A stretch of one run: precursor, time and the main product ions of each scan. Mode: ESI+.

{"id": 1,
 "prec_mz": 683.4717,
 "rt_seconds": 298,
 "mz": [563.0513, 498.1763, 436.1618, 429.1436, 355.2264, 354.2265, 353.2293, 351.2190, 327.2253, 317.2090, 291.1901, 291.1019, 263.1955, 251.1553, 223.1023, 200.0139, 173.0780, 158.0289],
 "intensity": [794, 707, 794, 707, 1737, 2345, 10000, 894, 745, 782, 831, 769, 782, 881, 856, 794, 869, 707]}

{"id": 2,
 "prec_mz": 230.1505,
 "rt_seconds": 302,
 "mz": [230.1516, 217.0976, 186.0813, 173.0775, 172.0718, 160.0761, 159.0952, 159.0642, 158.0571, 142.8360, 141.0502, 140.9888, 130.0625, 121.0429, 118.9155, 105.0665, 75.0523, 51.9182],
 "intensity": [2192, 726, 690, 1774, 3079, 1010, 862, 10000, 862, 714, 862, 677, 1440, 837, 739, 726, 961, 764]}

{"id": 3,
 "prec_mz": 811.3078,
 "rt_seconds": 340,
 "mz": [733.4952, 640.7216, 615.2073, 608.0638, 579.3424, 544.7865, 521.0440, 426.2055, 426.1465, 426.1396, 425.1331, 409.1791, 318.1055, 205.0924, 184.0717, 176.0618, 135.0004, 129.0494],
 "intensity": [843, 911, 826, 843, 1198, 911, 826, 1063, 1552, 2749, 10000, 809, 961, 1130, 911, 928, 1349, 894]}

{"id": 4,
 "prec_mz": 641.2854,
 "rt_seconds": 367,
 "mz": [623.4883, 615.3793, 435.1828, 434.6881, 434.1819, 391.1183, 368.1504, 367.1449, 302.0979, 300.1096, 245.0888, 236.0795, 233.0750, 230.1336, 226.1381, 175.0423, 166.0357, 119.0815],
 "intensity": [1071, 988, 1960, 3657, 4797, 1182, 2128, 8027, 1015, 10000, 1002, 1015, 2878, 1321, 988, 1029, 1266, 2559]}

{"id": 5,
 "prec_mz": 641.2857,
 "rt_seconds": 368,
 "mz": [516.1905, 437.1952, 435.1980, 434.6814, 434.1845, 415.2085, 388.1557, 368.1475, 367.1451, 366.4530, 302.1121, 301.1140, 300.1081, 235.0734, 233.0735, 230.1497, 227.1317, 175.0396],
 "intensity": [794, 1241, 831, 4465, 3511, 906, 856, 2456, 7197, 1116, 968, 1588, 10000, 906, 3276, 819, 869, 794]}

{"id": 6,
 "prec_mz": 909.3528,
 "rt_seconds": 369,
 "mz": [586.6193, 500.1569, 499.1584, 497.1500, 496.1523, 495.1532, 493.3501, 493.1373, 491.1267, 490.1376, 439.1992, 438.1991, 437.2516, 437.1933, 417.2289, 395.3764, 240.2684, 69.9628],
 "intensity": [493, 614, 1735, 629, 651, 841, 841, 637, 1144, 886, 614, 1598, 651, 10000, 477, 485, 485, 545]}

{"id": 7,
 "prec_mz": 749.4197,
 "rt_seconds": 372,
 "mz": [566.7323, 563.1791, 479.8941, 438.1944, 437.2552, 437.1917, 437.1342, 436.1787, 397.0462, 372.0612, 362.9608, 353.7300, 335.2112, 295.1762, 204.0774, 184.0678, 135.0759, 95.0862],
 "intensity": [515, 562, 562, 1957, 1039, 10000, 571, 721, 590, 515, 534, 665, 908, 524, 599, 1321, 627, 552]}

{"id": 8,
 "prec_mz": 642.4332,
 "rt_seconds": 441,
 "mz": [640.4091, 639.4041, 526.2817, 525.1628, 419.3098, 365.2831, 364.2810, 345.3266, 315.8189, 302.1384, 301.1388, 285.2367, 256.9376, 149.0146, 133.0833, 89.0598, 80.9686, 57.0425],
 "intensity": [947, 542, 574, 534, 493, 3140, 10000, 607, 518, 2355, 6118, 558, 502, 526, 599, 720, 558, 639]}

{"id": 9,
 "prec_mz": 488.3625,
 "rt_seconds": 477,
 "mz": [488.3612, 389.1832, 388.0037, 345.2322, 343.1437, 319.3124, 319.2023, 292.2600, 248.8391, 207.8863, 207.2018, 184.0696, 183.1160, 183.0300, 178.0193, 176.9890, 155.0098, 140.0677],
 "intensity": [10000, 3820, 3214, 2727, 3516, 2849, 4000, 3273, 2788, 2849, 3820, 3333, 3577, 2668, 3031, 2727, 4424, 2910]}

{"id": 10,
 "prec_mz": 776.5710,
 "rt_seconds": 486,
 "mz": [774.6206, 758.5880, 721.4922, 634.5819, 633.6306, 632.5591, 597.4803, 555.3321, 470.3994, 339.2862, 287.1503, 196.1388, 185.0714, 184.0701, 146.9754, 135.1124, 124.9962, 104.0968],
 "intensity": [739, 945, 1321, 1006, 945, 873, 1296, 728, 764, 1018, 703, 1115, 1296, 10000, 1490, 728, 824, 812]}

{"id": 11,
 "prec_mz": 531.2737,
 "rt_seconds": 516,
 "mz": [429.3227, 399.1528, 335.0758, 277.2167, 277.0777, 264.2807, 184.0658, 176.0647, 157.0486, 143.0931, 135.0735, 133.0607, 120.0893, 119.0813, 118.1107, 105.0668, 104.0585, 91.0498],
 "intensity": [951, 808, 792, 967, 967, 840, 983, 999, 903, 999, 967, 967, 856, 10000, 1236, 1030, 856, 1094]}

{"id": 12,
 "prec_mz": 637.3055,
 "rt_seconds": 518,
 "mz": [637.3023, 619.5346, 583.2385, 582.3211, 582.2463, 581.2433, 526.1868, 525.1799, 496.4877, 495.4288, 485.2918, 469.1179, 393.0858, 341.2975, 338.0232, 337.0217, 239.0447, 225.0248],
 "intensity": [4460, 775, 1210, 1080, 3630, 10000, 938, 4426, 1003, 785, 807, 2007, 4854, 796, 1516, 2966, 1494, 742]}

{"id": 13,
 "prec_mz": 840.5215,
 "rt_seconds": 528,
 "mz": [838.6825, 783.5640, 782.5618, 781.5884, 781.5413, 771.7871, 723.4965, 597.4902, 578.5133, 577.5095, 576.4960, 293.3036, 260.2044, 235.9910, 185.0760, 184.0710, 157.0905, 149.1311],
 "intensity": [1072, 1654, 1899, 1057, 1715, 934, 1792, 1179, 1256, 2052, 1425, 1011, 995, 1057, 1072, 10000, 995, 1057]}

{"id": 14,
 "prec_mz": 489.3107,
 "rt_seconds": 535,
 "mz": [489.3111, 487.3962, 487.3480, 487.2251, 474.3882, 471.3147, 464.0536, 452.1616, 441.2170, 401.8060, 389.3244, 340.2187, 329.3219, 310.3113, 307.1049, 251.0453, 197.0981, 144.0911],
 "intensity": [10000, 839, 1147, 650, 638, 768, 698, 768, 650, 780, 685, 698, 828, 934, 674, 709, 650, 626]}

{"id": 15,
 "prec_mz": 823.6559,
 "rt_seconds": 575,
 "mz": [779.5733, 766.5743, 765.5172, 642.5670, 641.5194, 640.5089, 457.2400, 441.3381, 424.3248, 423.3217, 390.4746, 355.2910, 284.0065, 213.0689, 184.0699, 175.1356, 116.1078, 85.0180],
 "intensity": [1837, 991, 1545, 1399, 1764, 1589, 947, 1006, 3760, 10000, 1006, 1239, 1021, 1021, 8584, 1064, 933, 1064]}

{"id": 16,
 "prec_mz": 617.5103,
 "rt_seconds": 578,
 "mz": [617.5110, 615.5755, 615.4556, 593.1862, 544.3838, 485.4586, 483.3323, 407.3441, 335.2162, 277.2200, 247.1206, 243.0902, 233.2245, 189.1122, 166.0940, 146.9859, 133.0800, 101.0668],
 "intensity": [10000, 1954, 3250, 1250, 1387, 1364, 1455, 1318, 1250, 1318, 1637, 1477, 1250, 1614, 1364, 1864, 1273, 1455]}

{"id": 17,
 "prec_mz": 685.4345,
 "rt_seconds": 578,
 "mz": [685.4371, 648.4799, 608.3871, 545.4482, 524.4777, 523.4752, 494.3849, 349.2005, 238.1778, 229.1454, 227.1252, 184.0699, 171.1067, 149.1297, 140.0772, 119.0849, 109.0966, 81.0636],
 "intensity": [10000, 1235, 1312, 1815, 1274, 1467, 1467, 1969, 1332, 1235, 1757, 1371, 1274, 1312, 1197, 1274, 1177, 1371]}

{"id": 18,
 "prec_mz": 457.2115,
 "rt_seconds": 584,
 "mz": [455.3928, 440.2072, 415.2539, 367.1391, 356.8365, 262.0715, 248.1090, 246.1002, 236.0686, 220.0783, 219.0885, 210.0992, 187.1163, 170.0732, 138.0890, 111.0383, 96.0873, 90.0525],
 "intensity": [898, 1242, 915, 1046, 1030, 1013, 883, 10000, 883, 948, 1635, 964, 1290, 1177, 1111, 964, 948, 931]}

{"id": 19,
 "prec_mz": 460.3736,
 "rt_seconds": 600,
 "mz": [460.3743, 457.3540, 421.1106, 420.3387, 419.3711, 419.3284, 418.3284, 385.1767, 374.3454, 359.8950, 265.0042, 256.0936, 220.2015, 176.0614, 174.0913, 174.0493, 162.0954, 149.0533],
 "intensity": [10000, 1147, 996, 1354, 1203, 846, 4568, 1334, 1203, 1034, 1296, 902, 1053, 940, 865, 1109, 940, 1090]}

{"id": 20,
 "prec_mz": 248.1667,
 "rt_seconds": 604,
 "mz": [246.1523, 230.1559, 229.1075, 204.1113, 202.0348, 200.1151, 190.1001, 189.1010, 189.0764, 176.0749, 157.0707, 150.0771, 148.0857, 146.0698, 125.0831, 124.0833, 107.0587, 54.9156],
 "intensity": [1562, 1058, 1274, 841, 1250, 1082, 1322, 986, 1202, 1394, 1034, 1731, 2284, 1490, 1154, 10000, 1490, 1370]}

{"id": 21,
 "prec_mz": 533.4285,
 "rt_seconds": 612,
 "mz": [533.4249, 531.3996, 530.8370, 530.3378, 492.3871, 491.3860, 488.4500, 435.3489, 380.7389, 380.3085, 378.2964, 369.3438, 357.8022, 332.2903, 282.2765, 207.1188, 154.1126, 135.1150],
 "intensity": [10000, 2169, 2197, 1803, 3127, 3352, 1633, 1493, 1521, 1633, 2169, 1521, 1803, 1465, 2000, 1437, 2000, 1577]}

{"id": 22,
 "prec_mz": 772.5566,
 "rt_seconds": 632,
 "mz": [770.5933, 756.5421, 631.5798, 629.5493, 519.3494, 385.2680, 355.0854, 263.2338, 242.9416, 242.2728, 215.1373, 186.0759, 185.0736, 184.0706, 165.1654, 134.0980, 108.0837, 87.0947],
 "intensity": [753, 1113, 906, 1310, 721, 1113, 786, 742, 829, 797, 753, 742, 731, 10000, 731, 786, 786, 818]}

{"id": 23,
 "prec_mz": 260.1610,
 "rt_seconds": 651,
 "mz": [260.1634, 216.1146, 188.0645, 183.0889, 176.0614, 175.0605, 160.0847, 159.0676, 158.0688, 154.0408, 149.0996, 147.0698, 146.0576, 144.0647, 120.0738, 119.0630, 108.8951, 79.0163],
 "intensity": [1870, 1177, 2037, 1030, 1471, 10000, 1302, 945, 1050, 1008, 945, 1135, 3088, 1093, 924, 945, 1387, 1071]}

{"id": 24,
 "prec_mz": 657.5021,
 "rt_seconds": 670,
 "mz": [657.4991, 655.6106, 655.4952, 613.4634, 589.4751, 399.1996, 383.3262, 378.2870, 323.3315, 286.2920, 282.2733, 266.2714, 262.2223, 241.0453, 166.1526, 164.0835, 161.1151, 97.0698],
 "intensity": [10000, 1666, 4038, 1699, 3943, 1571, 1699, 2084, 1794, 1635, 1699, 1603, 1731, 1603, 2275, 1859, 1987, 2661]}

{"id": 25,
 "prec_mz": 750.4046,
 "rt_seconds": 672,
 "mz": [747.5710, 747.4729, 712.3756, 711.3749, 710.3802, 709.3788, 633.0508, 632.4258, 616.5626, 597.4779, 519.3483, 429.2973, 184.0705, 137.1327, 124.0825, 123.1099, 86.0937, 81.0670],
 "intensity": [1242, 1387, 2029, 6812, 8633, 10000, 1615, 1284, 2008, 1366, 1305, 1324, 3479, 1677, 1511, 1449, 1345, 1781]}

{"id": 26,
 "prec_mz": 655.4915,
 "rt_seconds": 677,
 "mz": [655.4930, 590.4936, 589.4761, 588.5331, 514.4565, 361.2680, 342.9134, 338.3127, 318.2066, 288.2312, 273.1912, 241.2042, 223.2046, 149.0617, 133.0783, 123.0775, 117.0614, 81.0675],
 "intensity": [10000, 695, 948, 1797, 651, 651, 640, 640, 651, 651, 651, 771, 706, 651, 1400, 805, 651, 816]}

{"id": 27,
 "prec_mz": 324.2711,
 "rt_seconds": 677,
 "mz": [324.2725, 281.1639, 259.2771, 252.1691, 248.0945, 227.1063, 213.1396, 161.0783, 160.0832, 159.1038, 116.0269, 113.0251, 112.0179, 104.0062, 103.0313, 101.0572, 99.0100, 81.9596],
 "intensity": [10000, 594, 504, 605, 504, 526, 773, 706, 695, 560, 537, 739, 1489, 560, 616, 660, 1243, 784]}

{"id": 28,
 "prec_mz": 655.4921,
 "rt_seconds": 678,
 "mz": [655.4941, 617.2287, 592.4816, 589.5346, 588.5302, 560.3508, 525.2798, 520.2673, 375.2581, 365.2916, 361.2715, 319.3351, 314.2753, 305.2313, 235.1602, 181.1422, 109.9145, 97.0938],
 "intensity": [10000, 1172, 1000, 1063, 2125, 1641, 938, 1031, 953, 969, 1188, 1000, 1047, 922, 1031, 953, 922, 906]}

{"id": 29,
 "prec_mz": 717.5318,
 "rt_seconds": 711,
 "mz": [657.5306, 647.4892, 586.4395, 578.5392, 577.5800, 577.5200, 576.5062, 575.5024, 574.4979, 475.3120, 459.2666, 350.1955, 316.2019, 247.1147, 216.9228, 184.0706, 109.0999, 95.0853],
 "intensity": [2590, 1920, 2225, 2073, 1890, 3171, 2256, 10000, 1890, 1830, 2012, 1799, 2256, 1738, 1738, 4055, 1890, 2347]}

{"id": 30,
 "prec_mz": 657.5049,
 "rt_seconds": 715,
 "mz": [657.5028, 655.4341, 645.6777, 626.5854, 610.9400, 602.5203, 495.8278, 416.3440, 377.2622, 323.3568, 321.2369, 319.2199, 317.1986, 289.2126, 236.1998, 227.2048, 149.1240, 109.0985],
 "intensity": [10000, 604, 646, 573, 531, 542, 604, 552, 635, 542, 771, 1021, 625, 656, 719, 573, 625, 573]}

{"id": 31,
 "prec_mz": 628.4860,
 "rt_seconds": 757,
 "mz": [628.4913, 562.5098, 561.4988, 560.6884, 560.4990, 558.9131, 390.3252, 358.3212, 313.2694, 266.8234, 256.9539, 250.1892, 196.0974, 158.9676, 155.1063, 151.0676, 135.0133, 125.0565],
 "intensity": [848, 1152, 3142, 712, 10000, 848, 586, 639, 900, 754, 660, 681, 660, 660, 618, 618, 597, 607]}

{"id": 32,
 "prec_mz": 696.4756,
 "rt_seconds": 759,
 "mz": [694.6201, 692.5893, 656.0345, 562.5078, 561.5006, 560.5588, 560.5006, 512.1618, 383.3292, 369.3531, 326.2484, 311.2952, 247.1143, 177.1611, 165.1602, 134.9765, 118.0956, 87.0482],
 "intensity": [1119, 560, 617, 1063, 4060, 825, 10000, 588, 569, 522, 531, 550, 579, 617, 655, 635, 626, 607]}

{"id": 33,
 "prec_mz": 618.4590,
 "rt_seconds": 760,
 "mz": [615.5840, 562.5076, 562.2749, 561.5036, 560.6404, 560.4993, 560.4474, 560.1039, 496.9318, 484.3430, 404.9849, 369.3484, 357.1414, 336.2927, 290.3469, 263.2479, 242.1028, 176.0623],
 "intensity": [1746, 1252, 847, 3123, 988, 10000, 1428, 1376, 1129, 1058, 970, 917, 1305, 1076, 1023, 1058, 1058, 1023]}

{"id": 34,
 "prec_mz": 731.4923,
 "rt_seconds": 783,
 "mz": [729.5606, 689.5792, 688.4459, 687.4404, 687.3424, 686.5311, 686.4388, 685.4326, 664.4576, 663.4615, 607.4023, 561.4398, 560.9363, 560.4989, 505.3464, 216.9195, 184.0691, 170.9871],
 "intensity": [442, 450, 2494, 10000, 659, 450, 8975, 792, 767, 801, 626, 500, 634, 876, 484, 500, 3662, 551]}

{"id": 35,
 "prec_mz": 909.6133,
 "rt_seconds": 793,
 "mz": [907.5134, 782.5628, 781.5537, 760.4892, 725.5444, 725.3266, 629.5471, 628.5347, 305.0053, 287.9843, 283.0182, 248.1661, 247.1642, 247.1089, 244.1212, 226.9501, 125.0857, 124.0850],
 "intensity": [651, 462, 765, 632, 746, 468, 500, 626, 594, 493, 1340, 1189, 10000, 702, 696, 613, 443, 3611]}

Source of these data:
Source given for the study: Homo sapiens
Acquired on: maXis
Study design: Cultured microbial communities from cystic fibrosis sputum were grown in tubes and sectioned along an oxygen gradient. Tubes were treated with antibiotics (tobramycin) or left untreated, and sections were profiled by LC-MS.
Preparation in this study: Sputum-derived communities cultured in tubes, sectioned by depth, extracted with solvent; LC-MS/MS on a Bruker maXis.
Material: sputum culture section
Data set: 3D WinCF Tubes
Repository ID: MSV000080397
